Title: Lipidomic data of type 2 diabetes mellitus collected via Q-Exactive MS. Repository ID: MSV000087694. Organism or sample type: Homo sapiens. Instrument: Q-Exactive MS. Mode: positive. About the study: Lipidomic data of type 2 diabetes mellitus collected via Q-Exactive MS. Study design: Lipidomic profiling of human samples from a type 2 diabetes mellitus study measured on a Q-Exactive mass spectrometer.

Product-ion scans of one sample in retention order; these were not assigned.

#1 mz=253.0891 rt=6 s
59.0612   999; 108.9269   256; 116.9682   440; 126.9374   46; 132.9633   89
168.9837   167; 195.0359   434

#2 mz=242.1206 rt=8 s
98.9756   116; 106.0655   324; 116.9858   30; 242.1201   999

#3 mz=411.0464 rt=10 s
59.0611   263; 69.9023   43; 80.9483   53; 92.0216   126; 104.8552   45
119.0958   40; 217.0177   999; 318.1317   51

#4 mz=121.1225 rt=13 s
53.0030   478; 59.0499   405; 60.0451   592; 60.0532   364; 61.0292   174
62.9298   437; 91.8717   95; 92.0206   189; 93.0452   999; 113.0163   100

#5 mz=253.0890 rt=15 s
59.0612   999; 108.9268   269; 116.9682   402; 126.9374   61; 132.9630   70
168.9839   219; 195.0361   420

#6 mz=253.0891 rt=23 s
59.0612   999; 108.9268   260; 116.9681   398; 132.9629   84; 168.9840   168
195.0359   429

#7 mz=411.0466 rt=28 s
59.0611   139; 92.0230   120; 217.0176   999

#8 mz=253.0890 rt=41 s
59.0612   999; 108.9268   264; 116.9681   516; 132.9630   51; 168.9839   150
195.0362   366

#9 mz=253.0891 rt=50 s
59.0612   999; 108.9268   307; 116.9682   497; 126.9371   46; 132.9628   101
168.9839   152; 195.0359   482

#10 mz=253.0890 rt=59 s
59.0612   999; 108.9267   287; 116.9681   436; 126.9370   71; 132.9629   84
168.9838   192; 195.0360   490

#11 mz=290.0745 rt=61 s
55.9185   55; 90.9773   123; 146.8545   76; 156.9762   70; 221.8229   70
223.8288   72; 265.0424   129; 267.0578   999; 290.0750   279

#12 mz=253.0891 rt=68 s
59.0612   999; 108.9269   267; 116.9682   466; 126.9373   44; 132.9630   70
150.9556   43; 168.9837   150; 195.0360   365

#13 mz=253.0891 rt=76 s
59.0612   999; 108.9268   277; 116.9681   510; 126.9372   63; 132.9630   75
168.9838   193; 195.0359   489

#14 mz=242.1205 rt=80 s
58.0659   19; 92.0215   44; 98.9757   155; 106.0655   394; 116.9859   92
158.0258   21; 196.0776   34; 242.1202   999

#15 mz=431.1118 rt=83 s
85.0651   54; 90.9772   69; 116.9682   999; 126.0062   44; 134.9784   74
195.0359   908; 237.0826   752; 334.2004   40

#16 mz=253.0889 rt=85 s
59.0612   999; 108.9268   283; 116.9682   473; 132.9632   63; 168.9839   199
195.0360   381

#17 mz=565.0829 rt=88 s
89.0601   227; 116.9681   551; 133.0856   103; 195.0360   999; 268.9497   56
329.0080   129; 371.0537   640; 547.3294   96

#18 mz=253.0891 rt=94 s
59.0612   999; 104.1074   72; 108.9268   128; 110.0717   40; 116.9682   469
132.9628   44; 168.9841   93; 195.0362   384

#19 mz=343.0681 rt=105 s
223.0339   62; 237.0494   999; 238.0532   41; 268.9943   63; 283.0100   90
301.0209   794; 343.0677   817

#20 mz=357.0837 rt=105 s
58.0659   48; 226.0817   57; 237.0495   591; 268.9948   40; 283.0105   41
301.0210   999; 315.0362   122

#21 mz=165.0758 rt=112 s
69.0342   999; 83.0497   442; 85.0289   418; 103.0392   163; 111.0442   241
119.0856   93; 120.0808   368; 123.0804   245; 129.0546   191; 136.0756   140

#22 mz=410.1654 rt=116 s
57.0706   84; 59.0612   96; 60.0815   93; 217.0178   97; 234.1232   44
318.1808   473; 319.1846   44; 350.2068   999; 351.2103   98; 410.1649   411

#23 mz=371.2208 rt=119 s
57.0706   77; 105.0703   42; 116.9682   325; 195.0361   352; 242.1051   59
243.0890   71; 326.1626   999; 327.1660   72; 329.0071   43; 371.2191   72

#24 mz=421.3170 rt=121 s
209.1282   40; 292.2017   42; 293.1844   53; 302.1859   104; 376.2591   999
377.2621   114; 421.3167   167

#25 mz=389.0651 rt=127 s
116.9681   856; 148.0628   50; 182.0633   377; 183.0667   52; 195.0360   999
207.0763   125; 371.0546   46

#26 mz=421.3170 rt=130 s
292.2019   42; 293.1849   42; 302.1864   87; 376.2592   999; 377.2625   108
421.3168   177

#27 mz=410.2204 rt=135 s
57.0707   163; 217.0179   263; 242.1056   30; 243.0887   45; 252.0893   24
273.1603   14; 326.1626   94; 327.1437   28; 336.1469   90; 410.2206   999

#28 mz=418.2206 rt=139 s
119.0857   999; 120.0890   644; 121.0923   189

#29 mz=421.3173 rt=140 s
57.0706   40; 209.1292   48; 292.2029   60; 293.1854   50; 302.1862   104
376.2591   999; 377.2628   88; 421.3167   230

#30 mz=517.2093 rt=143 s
205.0234   73; 223.0336   64; 268.9944   108; 293.1272   86; 410.1780   57
411.1898   535; 412.1922   43; 474.1490   45; 475.1613   550; 517.2081   999

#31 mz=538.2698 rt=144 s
165.0309   199; 175.0153   260; 331.1301   636; 377.0908   186; 387.1926   273
395.1011   454; 433.1538   234; 451.1641   999; 493.2112   701; 538.2693   286

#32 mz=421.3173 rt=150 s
57.0707   53; 292.2019   51; 293.1856   54; 302.1864   85; 376.2592   999
377.2636   109; 421.3160   166

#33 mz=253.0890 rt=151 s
59.0612   999; 108.9269   318; 116.9682   541; 126.9373   52; 132.9633   100
168.9839   194; 195.0361   508; 197.1183   64; 210.1209   72

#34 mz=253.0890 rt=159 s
59.0612   999; 108.9268   228; 116.9682   441; 132.9631   72; 168.9840   161
195.0359   435

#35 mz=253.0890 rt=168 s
59.0612   999; 95.0861   40; 108.9268   210; 116.9682   436; 132.9631   74
168.9837   173; 195.0361   489

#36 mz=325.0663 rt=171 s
154.0229   339; 157.0225   327; 184.0522   127; 185.0175   273; 186.0491   873
187.0525   165; 212.0469   134; 214.0438   999; 215.0471   183; 325.0658   226

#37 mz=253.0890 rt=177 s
59.0612   999; 95.0860   54; 108.9269   287; 116.9683   453; 126.9371   68
132.9632   84; 168.9841   194; 193.1221   56; 195.0361   469

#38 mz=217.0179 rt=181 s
74.0969   82; 80.0051   46; 86.0970   112; 92.0193   103; 92.0243   106
98.0970   65; 116.9680   59; 128.1068   56; 156.1388   119; 217.0177   999

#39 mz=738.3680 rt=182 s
86.0970   137; 124.9999   79; 184.0732   999; 544.3398   243

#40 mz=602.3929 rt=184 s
86.0970   151; 124.9999   67; 184.0733   999; 544.3396   248

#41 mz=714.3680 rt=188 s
86.0969   133; 124.9998   69; 184.0731   999; 520.3396   235

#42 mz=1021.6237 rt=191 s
86.0969   134; 104.1071   45; 124.9999   59; 184.0732   999; 520.3398   339
521.3433   42

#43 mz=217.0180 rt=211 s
80.9485   225; 98.0970   153; 116.9683   52; 130.0320   74; 155.0702   67
170.1173   69; 211.9078   44; 217.0179   999

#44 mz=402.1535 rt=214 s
70.0532   125; 83.0609   132; 173.0208   122; 200.0682   57; 212.0678   130
241.0947   162; 257.0897   64; 374.1469   999; 375.1493   106; 402.1533   122

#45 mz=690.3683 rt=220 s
86.0969   113; 124.9998   60; 184.0731   999; 496.3395   243

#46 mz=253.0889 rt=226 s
59.0612   999; 92.0210   47; 108.9269   313; 109.1017   46; 116.9682   571
126.9374   70; 132.9629   74; 168.9842   179; 193.0033   47; 195.0362   473

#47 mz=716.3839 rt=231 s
86.0970   120; 124.9999   65; 184.0732   999; 522.3552   228

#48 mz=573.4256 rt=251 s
102.0553   72; 184.0734   206; 186.0912   886; 232.0964   999; 573.4282   403

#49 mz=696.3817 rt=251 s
57.0708   47; 59.0612   999; 60.0816   759; 83.0497   61; 147.1167   59
337.0231   172; 393.0766   77; 525.1635   172; 581.2226   287; 637.2815   336

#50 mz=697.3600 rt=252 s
59.0612   474; 60.0816   814; 83.0497   224; 147.1167   239; 337.0233   586
393.0858   274; 525.1802   496; 581.2426   836; 637.3049   999; 638.3086   167

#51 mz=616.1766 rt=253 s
61.9078   24; 497.1450   26; 498.1499   347; 499.1502   46; 557.1632   519
558.1654   58; 616.1762   999

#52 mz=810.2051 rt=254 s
498.1496   127; 557.1631   407; 558.1656   71; 616.1762   999; 617.1791   147
810.2025   45

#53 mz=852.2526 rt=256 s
217.0178   72; 498.1500   102; 557.1631   423; 558.1666   49; 616.1761   999
617.1783   118; 852.2493   75

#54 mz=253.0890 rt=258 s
59.0612   999; 92.0217   64; 95.0860   46; 108.9268   341; 116.9681   479
132.9629   111; 168.9835   188; 195.0361   452

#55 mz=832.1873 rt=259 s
59.0500   59; 89.0601   76; 116.9683   984; 195.0362   999; 498.1454   82
521.1408   512; 579.1380   73; 594.1677   227; 656.1677   233; 832.1877   589

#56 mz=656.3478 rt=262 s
83.0497   291; 117.0101   286; 175.0153   375; 181.0258   263; 331.1302   748
369.1826   152; 377.0909   253; 387.1927   352; 433.1537   604; 639.3206   999

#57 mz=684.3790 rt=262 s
83.0497   292; 117.0101   308; 175.0153   448; 181.0258   275; 331.1302   838
377.0909   289; 387.1929   430; 433.1536   758; 639.3203   999; 684.3782   538

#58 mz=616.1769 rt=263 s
61.9077   21; 116.9684   22; 195.0359   40; 498.1497   274; 499.1544   28
557.1635   510; 558.1669   62; 616.1761   999

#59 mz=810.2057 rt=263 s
498.1500   123; 557.1634   391; 558.1644   62; 616.1765   999; 617.1798   155
810.2062   48

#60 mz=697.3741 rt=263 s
59.0611   999; 60.0815   85; 117.0099   48; 175.0152   66; 331.1302   125
377.0911   47; 387.1923   67; 433.1536   105; 639.3202   140; 697.3727   181

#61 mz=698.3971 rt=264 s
59.0612   999; 60.0816   222; 117.0101   156; 175.0153   192; 331.1300   411
377.0910   147; 387.1925   196; 433.1536   339; 639.3204   480; 698.3902   405

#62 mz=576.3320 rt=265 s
119.0857   999; 120.0892   40; 133.0650   122; 263.1275   54; 531.2734   121

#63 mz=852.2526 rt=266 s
498.1494   141; 557.1631   450; 558.1633   52; 616.1763   999; 617.1793   130
852.2520   64

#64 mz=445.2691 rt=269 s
59.0612   44; 144.0656   128; 409.2924   999; 410.2928   95; 445.2694   646

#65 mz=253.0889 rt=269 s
59.0612   999; 108.9268   294; 116.9682   482; 132.9631   80; 168.9838   233
195.0361   473

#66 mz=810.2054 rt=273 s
498.1494   121; 557.1633   411; 558.1661   52; 616.1764   999; 617.1799   124
810.2045   51

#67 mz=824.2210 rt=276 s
70.0222   46; 498.1495   159; 557.1632   225; 571.1785   182; 630.1917   999
631.1949   152; 824.2197   46

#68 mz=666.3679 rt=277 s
69.0353   44; 83.0497   143; 184.0734   45; 433.1539   166; 565.2479   160
621.3102   999; 622.3123   161

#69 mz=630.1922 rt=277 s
70.0222   45; 100.1123   39; 195.0358   34; 498.1497   323; 499.1551   61
557.1627   258; 558.1655   37; 571.1780   210; 572.1827   29; 630.1917   999

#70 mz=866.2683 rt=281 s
70.0221   46; 184.0737   82; 195.0365   67; 498.1500   140; 557.1631   220
571.1793   199; 630.1921   999; 631.1954   163; 866.2760   55

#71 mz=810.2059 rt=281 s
184.0736   48; 498.1490   121; 557.1633   377; 558.1628   58; 616.1762   999
617.1797   119

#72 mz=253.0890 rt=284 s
59.0612   999; 108.9268   311; 116.9682   458; 132.9630   81; 150.9556   56
168.9839   196; 193.0031   41; 195.0360   387

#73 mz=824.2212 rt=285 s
70.0222   45; 498.1500   163; 499.1548   42; 557.1631   225; 571.1788   185
630.1918   999; 631.1957   148; 824.2203   56

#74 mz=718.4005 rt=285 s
86.0970   133; 124.9997   64; 184.0732   999; 524.3705   221

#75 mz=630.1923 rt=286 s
70.0222   45; 100.1122   48; 217.0179   22; 498.1496   348; 499.1550   78
557.1627   258; 558.1669   41; 571.1788   226; 572.1807   32; 630.1919   999

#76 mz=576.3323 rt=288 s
116.9682   67; 119.0856   999; 133.0644   156; 195.0354   106; 263.1282   65
340.3925   237; 531.2739   77

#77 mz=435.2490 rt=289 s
149.0233   152; 170.0426   56; 360.3227   46; 396.2717   999; 397.2750   372
398.2775   130; 435.2496   810

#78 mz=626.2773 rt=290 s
217.0179   999; 396.2715   105; 432.2487   275

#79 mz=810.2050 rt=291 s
184.0732   134; 498.1508   111; 557.1630   380; 558.1669   50; 616.1765   999
617.1800   128; 810.2031   43

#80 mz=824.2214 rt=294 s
70.0222   43; 498.1502   146; 557.1631   189; 571.1793   201; 630.1917   999
631.1953   141; 824.2193   49

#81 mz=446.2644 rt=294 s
92.0229   23; 149.0232   28; 165.0916   15; 170.0421   80; 378.2616   70
392.2752   27; 410.2875   353; 411.2905   23; 446.2641   999

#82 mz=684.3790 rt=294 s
83.0498   368; 117.0102   402; 175.0153   445; 181.0260   254; 331.1301   883
377.0910   450; 387.1935   286; 433.1539   608; 583.2579   458; 639.3205   999

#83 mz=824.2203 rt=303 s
70.0221   41; 498.1508   143; 499.1553   46; 557.1630   181; 571.1773   166
630.1920   999; 631.1950   150

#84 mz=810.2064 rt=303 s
104.1074   77; 184.0732   79; 498.1505   127; 557.1638   437; 558.1663   75
616.1764   999; 617.1777   142; 810.1954   49

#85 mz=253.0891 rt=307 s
59.0612   999; 108.9268   261; 116.9682   528; 132.9627   68; 168.9836   182
193.0034   51; 195.0361   459

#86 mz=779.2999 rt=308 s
116.9682   177; 195.0358   256; 298.3457   44; 299.1386   999; 300.1421   46

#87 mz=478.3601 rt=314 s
116.9681   644; 195.0360   999; 284.3310   235

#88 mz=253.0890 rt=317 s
59.0612   999; 108.9269   370; 116.9682   500; 126.9371   49; 132.9630   97
168.9838   229; 195.0358   442

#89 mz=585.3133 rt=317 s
116.9681   726; 195.0360   999; 299.1387   517

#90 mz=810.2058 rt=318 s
184.0730   159; 498.1505   117; 557.1634   439; 616.1755   999; 617.1806   144

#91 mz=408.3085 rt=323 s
81.0191   999; 94.0268   428; 150.0885   99; 164.1044   160; 178.1195   120
206.1515   142; 221.1747   743; 250.1775   966; 266.1725   335; 362.3041   94

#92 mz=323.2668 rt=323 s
83.0222   999; 240.2689   165; 263.2344   172; 323.2670   529

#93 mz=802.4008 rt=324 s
279.0996   187; 285.1228   94; 296.1029   68; 298.1188   77; 311.1261   103
312.1340   450; 313.1397   45; 344.1060   999; 345.1106   89; 802.4003   688

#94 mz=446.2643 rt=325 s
59.0612   111; 60.0816   243; 149.0231   89; 410.2874   999; 411.2901   91
446.2640   906

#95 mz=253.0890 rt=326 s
59.0612   999; 108.9269   174; 116.9682   431; 132.9630   55; 168.9837   116
195.0360   440

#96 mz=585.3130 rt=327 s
116.9682   786; 195.0361   999; 299.1389   912; 300.1416   77

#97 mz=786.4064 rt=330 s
184.0733   93; 269.1282   93; 280.1073   123; 281.1157   183; 295.1312   196
296.1390   435; 313.0872   62; 328.1111   999; 329.1143   64; 786.4056   737

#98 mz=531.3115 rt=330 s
119.0856   283; 133.0653   56; 217.0177   999; 337.2812   86

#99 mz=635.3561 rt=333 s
116.9681   183; 195.0356   292; 205.0229   110; 268.9950   162; 515.3227   816
516.3225   86; 579.2935   999; 580.2941   98; 635.3541   81

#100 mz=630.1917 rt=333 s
73.0292   68; 92.0200   92; 116.9683   240; 195.0363   174; 247.0135   62
268.2994   292; 498.1482   260; 557.1605   222; 571.1808   194; 630.1926   999

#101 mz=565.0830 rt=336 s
89.0602   81; 116.9682   616; 195.0361   999; 268.9485   72; 310.9965   58
329.0072   85; 371.0540   746

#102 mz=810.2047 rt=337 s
92.0221   50; 184.0735   172; 498.1486   137; 557.1633   468; 558.1686   60
616.1756   999; 617.1766   165

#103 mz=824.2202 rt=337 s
184.0730   43; 498.1486   143; 557.1653   176; 571.1784   169; 630.1924   999
631.1938   112

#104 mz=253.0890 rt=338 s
59.0612   999; 108.9268   315; 116.9682   477; 126.9372   60; 132.9629   95
168.9839   236; 195.0361   430

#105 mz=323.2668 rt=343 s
62.9825   148; 69.0705   65; 83.0221   999; 240.2680   185; 263.2347   201
282.2789   194; 323.2664   584

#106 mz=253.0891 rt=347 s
59.0612   999; 108.9269   140; 116.9682   349; 168.9839   87; 195.0361   446

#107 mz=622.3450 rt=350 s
59.0611   114; 116.9682   620; 120.0811   121; 195.0359   999; 429.2971   86

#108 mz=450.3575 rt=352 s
57.0707   51; 59.0611   138; 60.0815   999; 71.0862   72; 149.0232   246

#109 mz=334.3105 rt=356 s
67.0549   507; 81.0706   881; 92.0212   264; 95.0861   999; 109.1016   474
121.1012   256; 123.1168   379; 135.1167   255; 317.2843   639; 334.3091   774

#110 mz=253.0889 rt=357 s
59.0612   999; 108.9268   325; 116.9681   519; 126.9371   61; 132.9627   93
150.9556   42; 168.9838   239; 195.0360   465

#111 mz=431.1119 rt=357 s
104.0168   87; 116.9681   999; 134.9783   122; 195.0359   875; 237.0827   738

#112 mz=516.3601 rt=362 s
57.0708   46; 59.0612   999; 60.0816   326; 289.0988   177; 345.1611   445
401.2237   949; 402.2268   99; 457.2863   632; 458.2909   80; 516.3574   98

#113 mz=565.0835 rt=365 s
89.0602   68; 116.9682   581; 118.9838   43; 195.0360   999; 268.9497   68
310.9961   44; 329.0069   88; 371.0541   715

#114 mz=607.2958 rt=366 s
59.0612   56; 89.0602   65; 92.0195   80; 116.9687   51; 195.0363   48
217.0180   999; 218.0214   52; 328.1594   136; 413.2663   621; 590.3895   136

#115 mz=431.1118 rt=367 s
60.0816   40; 92.0223   95; 98.0969   43; 116.9682   999; 134.9787   45
156.1381   81; 174.1486   230; 195.0360   822; 237.0828   673; 297.2789   86

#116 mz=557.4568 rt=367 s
67.0550   296; 81.0705   373; 95.0860   850; 100.1125   165; 107.0859   169
109.1013   259; 119.0856   180; 121.1013   276; 133.1014   178; 557.4623   999

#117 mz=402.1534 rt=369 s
59.0611   177; 70.0532   176; 83.0609   120; 173.0202   111; 212.0679   128
216.0638   108; 241.0948   207; 374.1472   999; 375.1522   123; 402.1538   208

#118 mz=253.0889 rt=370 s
59.0612   999; 108.9269   312; 116.9683   468; 132.9628   120; 168.9839   208
193.0032   47; 195.0360   428
